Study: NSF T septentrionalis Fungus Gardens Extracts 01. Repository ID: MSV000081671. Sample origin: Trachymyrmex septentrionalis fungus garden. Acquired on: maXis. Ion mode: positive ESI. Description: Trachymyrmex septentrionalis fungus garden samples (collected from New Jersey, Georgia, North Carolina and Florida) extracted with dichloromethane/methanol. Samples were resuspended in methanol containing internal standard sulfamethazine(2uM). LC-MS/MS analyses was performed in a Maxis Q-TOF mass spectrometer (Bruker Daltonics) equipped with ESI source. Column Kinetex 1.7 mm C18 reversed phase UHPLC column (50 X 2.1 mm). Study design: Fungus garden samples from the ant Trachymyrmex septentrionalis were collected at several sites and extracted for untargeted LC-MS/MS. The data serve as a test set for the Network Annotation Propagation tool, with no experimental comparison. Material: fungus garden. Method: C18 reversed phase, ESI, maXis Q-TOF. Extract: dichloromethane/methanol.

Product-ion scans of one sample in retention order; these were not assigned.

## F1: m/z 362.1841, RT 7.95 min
m/z	Abundance (%)
185.006	7.20
185.032	6.57
204.008	5.70
207.080	18.44
216.085	17.81
217.090	8.95
226.114	6.49
248.115	34.06
257.118	20.83
258.132	6.18
268.092	7.52
268.302	15.60
284.211	7.28
285.104	43.95
286.101	15.36
287.104	10.53
298.161	30.18
298.674	17.33
302.207	7.92
303.110	43.07
304.107	15.67
331.074	15.67
332.072	14.40
340.327	9.11
360.243	7.20
360.294	6.02
360.357	22.01
362.183	100.00

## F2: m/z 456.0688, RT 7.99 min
m/z	Abundance (%)
179.994	29.59
181.001	10.47
181.988	3.58
182.009	10.51
184.006	3.16
191.995	18.12
194.006	2.78
196.020	2.52
207.004	100.00
208.008	8.89
209.000	4.41
228.082	6.67
255.095	24.38
256.099	6.41
257.105	11.80
272.057	34.86
273.063	3.85
274.050	2.93
289.082	89.84
290.089	19.78
291.082	6.35
312.993	5.54

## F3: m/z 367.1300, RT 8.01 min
m/z	Abundance (%)
172.073	5.90
183.130	5.38
190.064	4.60
199.968	3.67
200.154	4.09
201.153	6.46
223.043	9.52
224.052	100.00
225.057	15.66
229.103	3.78
240.152	3.88
247.153	5.43
259.238	3.05
269.221	3.31
285.291	3.78
287.239	8.64
304.188	4.65
306.260	4.14
307.218	3.00
308.229	3.83
323.206	3.98
327.231	4.60
329.203	3.41
338.337	4.03
339.234	5.64
340.292	3.36
342.315	2.90
345.248	4.86

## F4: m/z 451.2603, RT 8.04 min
m/z	Abundance (%)
173.086	54.79
174.085	35.16
191.142	15.72
193.122	15.20
205.123	18.91
211.134	100.00
217.103	44.34
221.082	24.38
229.144	35.86
255.157	90.82
256.171	23.14
266.198	17.85
273.173	47.00
281.083	15.37
282.141	20.31
311.159	17.66
329.226	15.55
361.183	17.66
366.182	18.20
395.200	18.02
401.219	91.16
402.224	20.50
433.292	20.85
439.272	16.08
442.266	15.72
445.242	22.08
448.262	31.27
449.269	27.91

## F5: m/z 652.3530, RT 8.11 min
m/z	Abundance (%)
207.116	6.82
225.101	10.51
225.127	31.20
226.129	8.23
268.108	62.11
283.263	22.86
307.262	100.00
308.266	25.20
319.143	6.68
330.154	40.72
331.150	9.44
346.127	10.14
349.205	7.34
350.186	77.15
351.188	14.38
362.147	26.22
389.178	6.86
423.201	20.98
434.213	32.76
435.214	9.85
444.231	12.06
449.185	13.98
466.212	39.50
467.215	18.01
548.289	91.36
549.288	26.22
550.295	9.08
652.355	11.99

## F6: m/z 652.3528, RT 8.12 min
m/z	Abundance (%)
213.091	6.09
225.106	16.94
225.124	24.01
226.107	5.86
268.107	56.69
269.112	6.64
307.262	12.65
319.148	10.24
330.149	46.63
331.148	10.33
345.126	14.53
349.209	8.21
350.187	77.78
351.191	21.81
351.300	7.48
362.150	13.92
423.209	20.79
434.210	27.81
435.216	10.85
444.227	9.75
449.176	10.88
449.208	5.89
466.210	40.62
467.214	14.56
548.291	100.00
549.296	34.74
550.294	6.64
652.350	8.64

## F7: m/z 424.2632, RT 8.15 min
m/z	Abundance (%)
175.017	2.79
184.071	2.00
196.123	2.55
223.109	18.24
224.111	2.62
225.127	9.44
232.100	4.83
251.142	100.00
252.146	19.49
301.161	15.49
302.163	4.08
329.191	22.84
330.193	4.47
422.369	2.03

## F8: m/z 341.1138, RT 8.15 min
m/z	Abundance (%)
175.135	2.62
206.099	2.39
223.110	3.45
225.044	2.38
226.054	17.97
227.061	3.33
259.035	100.00
260.039	16.39
261.034	10.09
308.134	2.15
341.114	3.20

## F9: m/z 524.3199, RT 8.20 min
m/z	Abundance (%)
184.079	100.00
185.082	9.41
186.075	2.96
191.141	11.66
192.145	4.93
270.279	4.25
283.261	12.56
284.267	2.46
303.205	2.57
304.207	2.36
334.183	10.77
346.219	2.96
374.216	4.32
468.257	4.73
522.312	2.44
524.314	7.57

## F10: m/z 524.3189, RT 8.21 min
m/z	Abundance (%)
182.016	3.00
184.079	100.00
184.132	3.27
185.083	5.44
186.073	3.89
191.143	13.20
192.143	2.42
196.216	2.38
208.083	2.67
217.107	2.09
233.085	2.11
251.178	2.19
260.114	2.15
268.176	3.16
283.264	4.01
325.221	2.55
327.111	2.11
333.174	2.11
334.179	6.08
346.217	5.36
374.219	3.06
423.298	2.09
455.325	2.13
468.255	7.55
469.252	2.17
472.211	2.55
521.309	2.09
524.317	6.27

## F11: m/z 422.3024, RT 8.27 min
m/z	Abundance (%)
175.111	5.58
181.123	5.86
209.142	9.49
211.122	6.07
221.939	6.91
227.180	5.79
229.046	6.91
248.054	6.35
251.147	5.86
255.095	5.58
272.201	5.86
282.275	12.35
283.249	5.86
284.257	5.65
296.162	7.26
323.166	6.00
325.274	6.91
327.172	27.71
329.114	5.72
337.128	7.68
340.325	5.65
350.110	6.98
390.324	5.58
404.291	60.45
405.293	25.54
406.293	12.84
415.755	5.72
422.303	100.00

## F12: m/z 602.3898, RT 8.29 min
m/z	Abundance (%)
181.101	3.63
185.078	5.98
211.133	6.29
225.091	12.04
229.145	10.78
237.133	5.47
239.143	63.38
240.144	12.21
241.152	5.67
285.165	4.30
339.172	3.71
356.087	4.08
357.188	12.32
364.082	16.00
404.115	11.31
413.216	100.00
414.223	23.16
415.222	5.87
431.229	17.85
432.232	7.54
435.232	9.36
436.231	4.14
498.141	4.75
565.342	3.83
585.361	88.87
586.366	41.24
587.377	11.65
600.857	3.83

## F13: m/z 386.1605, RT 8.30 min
m/z	Abundance (%)
166.983	10.41
167.997	9.89
173.131	6.23
180.059	3.07
186.124	3.63
187.145	6.78
191.136	3.31
196.168	2.88
197.125	4.57
213.126	3.23
217.108	3.35
223.129	2.80
224.140	3.31
225.168	5.32
258.183	3.47
260.020	72.95
260.117	3.63
260.212	3.78
261.023	11.79
262.008	3.03
262.107	3.78
302.234	3.47
312.210	3.55
345.081	2.76
383.329	3.98
384.322	13.92
384.368	7.25
386.161	100.00

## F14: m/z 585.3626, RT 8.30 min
m/z	Abundance (%)
173.133	7.93
183.117	7.43
185.080	21.80
189.088	7.51
190.176	9.91
211.134	24.37
212.141	11.65
221.104	7.60
223.075	7.60
229.142	47.97
234.148	24.94
277.065	9.74
280.150	27.83
284.167	8.84
293.183	9.66
339.011	9.08
339.299	8.51
413.216	100.00
414.221	29.47
417.199	7.93
431.231	13.79
476.237	8.09
536.824	8.84
548.229	9.83
555.334	8.17
582.375	12.96
583.393	17.83
585.362	46.66

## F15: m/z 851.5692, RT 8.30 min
m/z	Abundance (%)
217.106	4.43
242.148	3.54
263.016	3.54
283.263	9.11
284.265	13.88
311.290	4.71
364.085	5.12
365.086	4.26
384.122	3.68
447.283	4.09
468.146	29.10
469.144	8.07
470.137	8.35
524.483	4.81
575.508	9.28
581.238	5.57
654.624	3.88
659.291	3.95
793.422	4.02
796.518	3.54
807.998	100.00
808.092	4.71
809.003	16.32
848.459	5.09
849.408	5.36
849.475	7.59
849.535	5.26
851.568	98.93

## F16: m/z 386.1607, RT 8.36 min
m/z	Abundance (%)
168.000	6.81
169.001	2.77
188.149	2.98
201.159	3.73
219.187	3.05
225.188	2.49
227.171	2.30
233.128	2.98
237.123	2.46
260.020	100.00
261.024	10.13
262.017	2.98
267.116	2.56
267.174	2.10
268.081	2.54
285.103	3.65
285.237	2.75
300.050	3.16
384.328	10.44
386.159	87.06

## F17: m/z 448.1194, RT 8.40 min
m/z	Abundance (%)
199.965	36.99
200.968	2.70
201.962	3.57
261.921	5.99
279.931	100.00
280.935	13.59
281.928	8.43
428.427	4.31

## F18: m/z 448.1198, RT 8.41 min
m/z	Abundance (%)
165.976	2.01
199.966	26.90
200.966	2.60
201.960	4.12
261.920	5.93
279.932	100.00
280.935	11.15
281.929	11.61
428.424	7.91
429.428	3.47

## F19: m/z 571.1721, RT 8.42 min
m/z	Abundance (%)
187.076	8.84
196.144	8.52
202.089	9.17
209.139	12.20
232.039	10.73
234.141	8.84
247.058	9.75
260.166	8.27
278.159	7.95
281.232	7.70
286.274	7.86
311.301	7.78
337.106	9.17
377.054	9.75
378.158	9.42
399.033	64.79
400.024	12.85
401.024	20.31
401.181	8.36
402.229	8.27
404.192	47.75
405.198	10.57
432.237	8.52
538.350	7.54
569.307	8.27
569.383	11.47
569.543	12.20
571.167	100.00

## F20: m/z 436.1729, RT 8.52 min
m/z	Abundance (%)
165.066	10.82
169.991	6.87
191.088	6.93
201.096	6.41
207.118	9.33
208.123	8.55
223.111	20.79
224.115	11.21
228.046	9.78
233.239	8.16
249.118	6.93
252.142	7.51
254.065	30.18
261.184	7.25
295.205	6.28
301.159	28.83
302.160	7.19
311.308	6.74
321.250	6.41
332.110	84.33
333.108	16.91
334.100	12.18
354.241	7.06
356.117	10.24
358.130	100.00
359.129	46.95
360.123	6.09
436.173	94.04

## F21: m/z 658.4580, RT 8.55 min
m/z	Abundance (%)
169.073	1.93
183.109	1.85
191.141	6.00
238.099	1.79
245.102	2.29
276.118	1.81
279.239	1.87
281.095	1.77
303.230	3.27
310.281	2.57
311.285	2.25
324.050	2.49
344.178	2.45
377.201	1.79
412.162	1.79
454.252	2.21
472.254	1.77
526.188	2.31
526.340	1.85
569.449	3.01
583.339	2.03
585.408	2.85
625.410	2.91
655.363	1.81
655.415	4.54
655.501	2.43
655.885	1.81
658.458	100.00

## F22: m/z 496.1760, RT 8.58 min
m/z	Abundance (%)
167.037	16.50
167.993	22.73
168.023	19.70
178.089	16.83
181.102	29.13
181.989	15.32
184.122	19.86
193.100	37.55
194.098	15.82
206.096	15.32
207.114	83.84
209.997	15.66
218.110	33.84
219.118	34.84
233.134	18.02
241.982	16.16
284.057	42.26
285.058	29.13
286.055	17.50
287.056	17.33
298.978	19.70
330.950	100.00
332.945	31.15
365.184	23.57
368.361	20.54
393.206	17.00
459.286	19.86
478.294	17.18

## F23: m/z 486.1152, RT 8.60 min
m/z	Abundance (%)
172.117	11.08
189.050	6.56
191.993	4.58
202.067	4.83
207.006	6.13
215.071	5.11
216.081	5.76
219.006	15.71
221.030	8.39
229.078	4.73
231.101	10.11
243.096	5.96
244.101	9.96
245.115	6.56
246.040	12.94
251.043	6.76
257.112	22.60
263.066	23.72
264.075	4.61
271.127	4.80
273.144	5.28
277.087	5.08
287.158	100.00
288.160	16.92
319.130	88.57
320.134	13.01
321.125	13.54
483.350	6.71

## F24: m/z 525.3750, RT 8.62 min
m/z	Abundance (%)
176.067	4.18
183.038	2.67
205.098	2.57
219.090	2.37
222.106	2.27
224.055	3.94
231.118	2.67
233.131	3.48
236.127	2.97
239.157	2.27
245.120	5.35
264.139	3.31
273.129	2.47
282.081	3.07
318.144	2.64
322.189	2.64
338.021	2.51
349.167	2.71
360.221	13.96
368.303	3.91
375.388	2.71
391.175	8.09
408.232	4.24
439.218	2.51
448.268	3.01
448.497	2.67
523.336	4.51
525.375	100.00

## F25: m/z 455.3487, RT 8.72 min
m/z	Abundance (%)
195.130	7.86
197.132	8.72
201.089	8.61
203.161	10.94
208.004	9.99
220.170	12.54
223.058	8.72
232.142	9.56
232.997	8.72
239.143	9.14
257.229	11.69
263.193	8.39
264.239	7.86
271.214	9.67
279.215	15.83
307.138	8.39
337.324	8.29
368.150	8.29
374.213	8.50
378.255	9.35
382.265	9.25
392.341	7.97
395.258	8.29
437.330	29.44
438.339	17.53
440.331	8.82
453.428	24.87
455.348	100.00

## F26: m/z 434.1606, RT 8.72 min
m/z	Abundance (%)
189.129	13.04
192.093	16.25
194.996	12.32
211.107	12.85
211.137	13.04
222.098	13.75
229.010	14.82
242.250	14.47
248.028	13.22
260.024	13.93
261.103	12.32
263.133	12.68
267.175	14.28
268.175	13.57
280.181	14.28
289.085	14.65
316.078	21.25
317.081	12.85
330.220	13.57
378.096	100.00
378.141	13.22
379.097	47.68
401.265	14.82
405.132	15.17
413.235	12.32
414.410	22.85
415.263	17.50
418.295	17.86

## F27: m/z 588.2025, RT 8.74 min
m/z	Abundance (%)
167.993	22.83
178.080	8.29
213.117	8.48
221.093	12.40
283.140	8.11
299.143	13.51
311.298	25.54
317.200	12.95
325.158	24.88
337.213	11.00
351.207	13.33
355.110	11.93
362.208	9.23
368.142	8.39
385.257	8.58
403.205	100.00
404.209	28.61
462.213	8.29
466.127	54.44
467.137	29.35
507.376	8.20
563.271	8.20
570.187	36.25
571.188	8.76
571.391	8.95
585.360	13.70
586.392	13.61
586.445	8.95

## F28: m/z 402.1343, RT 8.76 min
m/z	Abundance (%)
166.934	11.16
166.982	10.30
167.998	13.73
169.991	14.31
178.074	12.02
180.010	13.73
204.007	13.16
209.137	19.89
217.191	12.16
233.194	10.87
236.049	12.02
243.112	8.87
250.069	21.31
251.077	11.87
252.095	9.44
259.081	11.02
284.056	100.00
285.065	35.33
286.051	25.17
288.155	9.58
289.159	10.44
305.164	13.01
306.153	9.44
311.309	14.31
331.214	16.59
346.124	17.60
346.146	18.88
388.214	12.16

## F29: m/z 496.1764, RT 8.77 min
m/z	Abundance (%)
178.078	5.31
193.095	5.55
209.026	5.95
209.095	7.12
225.126	5.31
229.124	5.43
244.996	6.01
245.027	5.31
251.141	5.43
260.020	12.84
261.098	5.26
271.136	6.25
273.148	5.95
300.053	27.44
302.040	7.42
315.171	22.83
363.270	6.71
365.249	7.88
378.100	100.00
379.102	22.71
380.105	11.85
400.198	5.84
418.129	30.25
419.131	9.34
443.303	5.26
481.404	5.60
494.280	11.04
496.178	99.37

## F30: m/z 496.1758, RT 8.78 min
m/z	Abundance (%)
169.106	11.57
175.143	11.29
179.080	11.85
182.076	13.12
189.166	15.80
194.151	11.57
203.180	15.09
211.113	12.27
215.160	11.00
227.144	30.18
232.077	11.71
232.115	13.54
244.110	20.73
252.045	12.41
259.260	11.29
265.107	12.55
277.216	14.67
289.190	12.83
300.069	25.54
315.168	30.88
351.270	12.27
378.096	100.00
379.108	14.53
418.127	43.73
419.134	11.85
494.323	11.15
494.444	11.00
496.183	86.47

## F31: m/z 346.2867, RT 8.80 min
m/z	Abundance (%)
179.994	2.07
185.130	2.97
198.171	3.32
203.085	3.84
224.111	2.21
226.213	5.73
232.124	2.45
241.232	2.39
244.115	2.24
245.235	2.74
247.153	2.07
264.144	16.39
265.146	2.68
267.187	2.01
290.065	3.11
310.234	2.50
310.311	100.00
311.313	19.34
312.320	6.63
344.208	2.33

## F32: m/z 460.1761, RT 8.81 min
m/z	Abundance (%)
209.133	27.86
210.137	3.20
215.142	2.14
222.102	6.95
223.108	3.10
237.127	100.00
238.130	10.60
279.173	4.02
293.190	23.38
294.194	7.19
300.050	4.40
356.114	28.25
357.119	6.50
402.099	2.45
460.178	4.76

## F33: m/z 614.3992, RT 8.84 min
m/z	Abundance (%)
167.993	8.37
186.106	7.90
191.146	26.10
192.142	12.98
209.134	7.83
211.159	7.75
224.019	7.75
239.144	100.00
240.147	23.56
247.205	8.37
265.160	16.50
271.211	8.37
295.203	79.35
296.209	17.49
303.209	7.83
343.207	68.46
344.207	29.08
345.220	7.90
371.200	10.97
382.151	7.98
384.919	7.98
399.271	41.06
400.273	30.47
447.266	19.42
448.260	9.82
463.250	7.90
541.388	8.83
603.798	10.21

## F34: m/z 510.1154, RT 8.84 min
m/z	Abundance (%)
167.995	32.52
176.143	80.62
177.152	21.28
190.168	9.15
202.070	10.03
225.132	18.19
243.103	13.01
249.125	10.80
261.053	46.31
267.284	9.48
310.150	52.39
311.304	10.69
314.155	19.85
328.319	13.12
341.187	12.90
343.129	100.00
343.250	12.35
344.132	57.23
345.148	11.36
355.159	12.02
391.203	13.12
394.331	13.45
431.167	10.47
460.261	9.26
479.214	9.81
490.211	9.26
495.252	9.48
508.448	11.91

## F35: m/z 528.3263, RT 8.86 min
m/z	Abundance (%)
173.126	6.59
181.074	6.73
194.106	12.30
197.087	7.34
209.132	100.00
210.137	11.55
223.110	8.70
227.175	6.18
243.213	6.32
251.147	41.43
258.008	6.25
268.265	6.38
295.214	5.98
319.201	6.79
329.195	10.74
332.152	6.86
341.170	6.59
355.200	21.67
360.337	7.27
361.349	6.79
362.066	55.52
363.068	17.87
413.218	6.18
483.116	5.98
509.108	6.52
517.302	9.58
525.313	6.99
526.308	8.49

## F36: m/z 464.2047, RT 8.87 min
m/z	Abundance (%)
167.986	11.32
195.088	12.50
197.058	12.50
197.127	10.14
202.181	17.94
210.135	10.44
215.185	12.79
232.116	12.35
275.181	12.50
285.053	50.29
295.214	12.65
309.117	14.12
337.251	17.05
346.117	37.79
352.095	11.32
367.130	31.76
377.276	10.74
385.144	11.61
386.152	16.32
387.156	20.74
409.367	11.77
411.266	11.77
416.247	11.03
421.281	14.27
422.081	11.32
434.437	11.61
462.413	22.06
464.204	100.00

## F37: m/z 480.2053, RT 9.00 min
m/z	Abundance (%)
189.163	4.29
197.140	2.60
207.120	4.52
211.114	2.12
211.157	2.21
225.131	14.54
239.146	8.43
243.140	4.48
244.147	2.38
257.159	4.26
261.217	4.39
295.208	100.00
296.212	24.02
297.210	5.01
313.221	24.13
314.224	4.75
315.221	2.40
316.004	2.50
398.217	14.38
399.219	5.32

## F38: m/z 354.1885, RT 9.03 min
m/z	Abundance (%)
177.161	0.89
179.083	1.06
189.047	0.88
196.080	0.59
200.052	0.87
201.162	0.93
223.145	0.68
228.012	1.09
228.049	23.88
229.051	1.27
230.048	1.50
241.112	0.65
249.194	1.06
251.900	0.78
254.067	0.70
255.111	0.81
258.177	1.11
268.085	9.50
269.089	3.78
270.261	0.84
282.096	0.97
283.099	1.89
285.126	0.83
312.325	1.15
315.100	0.96
341.220	0.84
352.300	0.63
354.188	100.00

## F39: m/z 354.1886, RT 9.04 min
m/z	Abundance (%)
199.960	0.92
228.047	43.53
229.048	3.92
230.042	3.37
268.077	11.05
269.082	3.91
270.083	0.90
270.280	0.89
282.090	1.87
283.105	1.69
284.103	1.28
297.119	1.78
354.189	100.00

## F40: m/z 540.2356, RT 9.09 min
m/z	Abundance (%)
173.074	3.99
180.081	4.31
188.147	4.23
191.145	7.02
216.149	3.99
219.113	4.95
247.207	6.74
264.126	9.85
283.148	8.65
302.169	5.43
311.185	25.42
327.176	21.55
328.180	6.54
332.112	23.45
333.117	6.38
358.129	13.40
359.112	4.15
367.305	4.19
414.296	4.31
416.094	4.07
436.173	100.00
437.176	22.09
439.181	5.51
462.188	14.84
463.182	4.75
474.273	4.15
537.335	5.74
540.235	49.95

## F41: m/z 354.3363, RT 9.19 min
m/z	Abundance (%)
162.133	9.39
167.982	11.29
184.118	11.15
184.165	13.49
198.188	14.95
199.965	39.16
201.964	17.30
206.199	10.71
212.199	14.66
217.162	8.94
228.051	21.56
240.234	28.88
267.271	9.53
269.263	24.34
270.183	9.68
270.273	10.41
271.193	8.80
277.244	10.56
282.281	28.59
296.304	15.25
308.150	12.61
310.313	10.12
312.327	100.00
313.329	10.41
351.335	10.71
352.295	11.88
352.361	54.39
354.333	80.37

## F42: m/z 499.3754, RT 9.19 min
m/z	Abundance (%)
173.138	1.51
179.087	1.62
184.983	1.74
185.098	1.87
187.033	2.97
197.139	1.28
203.073	1.49
215.103	1.28
219.090	1.81
237.164	1.42
249.052	2.61
251.045	15.10
257.184	1.78
259.240	2.01
270.022	1.51
270.859	1.31
277.175	1.24
279.141	1.47
281.184	1.33
325.292	1.44
331.130	3.23
333.182	1.49
343.090	1.21
347.007	1.55
350.153	1.69
485.342	1.65
496.453	1.46
499.375	100.00

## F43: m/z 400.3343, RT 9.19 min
m/z	Abundance (%)
182.114	2.08
210.182	3.22
233.017	2.31
240.233	2.05
247.241	7.08
252.232	2.50
256.262	2.36
260.026	3.29
265.251	6.96
266.256	2.99
280.261	2.33
282.278	18.70
283.285	2.24
292.170	2.08
364.357	100.00
365.360	26.83
366.367	3.43
398.380	3.95

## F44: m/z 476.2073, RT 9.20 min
m/z	Abundance (%)
167.993	9.69
181.063	9.41
183.078	6.70
197.097	15.54
207.112	6.36
211.110	6.42
239.144	64.94
253.164	12.50
260.023	26.86
266.116	6.36
295.209	22.52
316.083	41.72
317.086	9.01
317.111	10.14
318.082	14.64
337.178	12.05
364.084	42.24
364.205	8.17
364.359	9.34
365.098	10.30
372.151	9.46
374.137	10.86
420.145	80.62
421.148	40.26
422.150	11.04
423.149	6.81
474.191	10.19
476.207	100.00

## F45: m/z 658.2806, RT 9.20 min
m/z	Abundance (%)
191.148	5.80
217.158	7.59
218.168	3.51
237.124	5.16
281.158	5.73
295.205	100.00
296.212	9.31
364.083	12.07
387.236	5.64
404.112	19.01
405.110	4.62
413.247	9.05
414.244	4.32
465.333	3.73
473.286	3.92
483.336	4.60
487.288	5.07
489.297	7.03
491.293	10.42
492.290	3.99
554.220	7.92
569.468	3.61
599.436	6.63
600.448	4.86
603.231	4.50
625.378	5.80
656.388	4.71
658.278	41.97

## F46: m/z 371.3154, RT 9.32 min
m/z	Abundance (%)
200.970	5.86
201.954	7.57
206.018	6.46
207.995	8.48
213.129	9.90
229.049	6.87
230.045	4.85
231.210	9.19
241.089	8.28
268.971	8.28
269.042	5.25
282.050	5.15
283.226	7.37
285.191	5.86
289.022	5.76
289.178	6.87
298.174	4.65
310.234	5.25
312.323	100.00
313.324	30.71
316.086	13.44
317.085	8.79
329.258	7.98
356.301	5.86
368.201	7.88
368.414	6.46
369.285	7.98
369.319	6.67

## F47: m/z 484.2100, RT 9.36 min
m/z	Abundance (%)
167.994	100.00
168.050	5.84
168.993	10.89
169.991	14.11
184.121	5.66
201.955	42.77
203.955	20.25
217.085	4.81
231.140	8.27
240.268	6.51
255.215	4.87
271.069	4.38
285.222	8.03
299.108	4.38
301.215	6.69
314.100	4.50
317.221	6.38
323.243	5.17
341.313	4.38
357.243	7.85
367.240	5.11
385.254	6.32
399.338	5.11
406.209	5.66
466.273	6.57
481.259	4.68
481.350	10.16
482.479	8.88

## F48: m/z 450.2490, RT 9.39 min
m/z	Abundance (%)
167.994	68.59
168.994	23.86
169.993	16.86
173.094	16.18
181.061	11.32
184.167	7.92
207.022	10.86
213.010	9.05
218.153	11.99
224.053	9.05
235.118	8.26
237.158	8.82
247.242	9.50
282.185	15.04
285.211	9.17
301.103	13.46
312.244	11.65
325.323	8.49
350.249	8.15
368.256	100.00
369.262	30.44
396.146	27.38
411.366	12.33
413.283	9.17
420.298	8.03
434.324	11.08
438.341	10.64
448.396	19.00

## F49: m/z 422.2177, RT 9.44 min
m/z	Abundance (%)
167.994	21.34
168.997	5.71
169.992	3.16
197.149	2.19
198.045	2.40
203.178	3.46
214.167	2.76
219.121	2.52
233.223	2.31
241.195	5.07
251.197	3.55
257.186	2.28
257.229	2.61
265.159	2.49
293.225	2.49
310.255	2.94
376.212	100.00
376.300	2.28
377.216	22.77
378.208	7.71
382.327	3.16
404.210	23.86
405.208	6.04
406.202	3.92
419.268	2.37
419.324	4.19
420.293	2.34
420.356	2.82

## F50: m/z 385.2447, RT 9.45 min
m/z	Abundance (%)
161.000	4.00
181.990	5.05
189.162	9.61
191.178	6.38
204.142	7.16
220.211	7.93
240.080	5.12
249.121	5.97
260.206	4.49
273.089	4.63
273.120	100.00
273.223	6.25
274.119	10.25
275.120	6.18
276.092	4.42
284.295	10.60
289.260	3.51
313.243	5.76
324.331	3.16
329.281	4.91
367.246	3.51
368.353	4.56
369.339	5.69
371.109	5.69
382.266	4.63
383.254	3.58
383.330	8.14
385.243	61.04

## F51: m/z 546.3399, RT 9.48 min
m/z	Abundance (%)
172.123	3.22
173.132	5.65
175.136	4.24
176.117	4.42
191.143	100.00
192.144	6.46
206.100	76.22
207.002	3.95
207.103	12.43
208.002	5.50
208.099	7.46
208.999	6.12
212.129	2.81
251.045	5.00
264.167	3.19
314.155	13.11
352.135	4.74
356.199	3.16
371.202	31.96
372.206	13.37
373.199	3.48
376.298	3.72
377.187	5.35
385.163	4.10
420.160	2.78
543.356	3.74
543.432	3.34
546.341	14.39
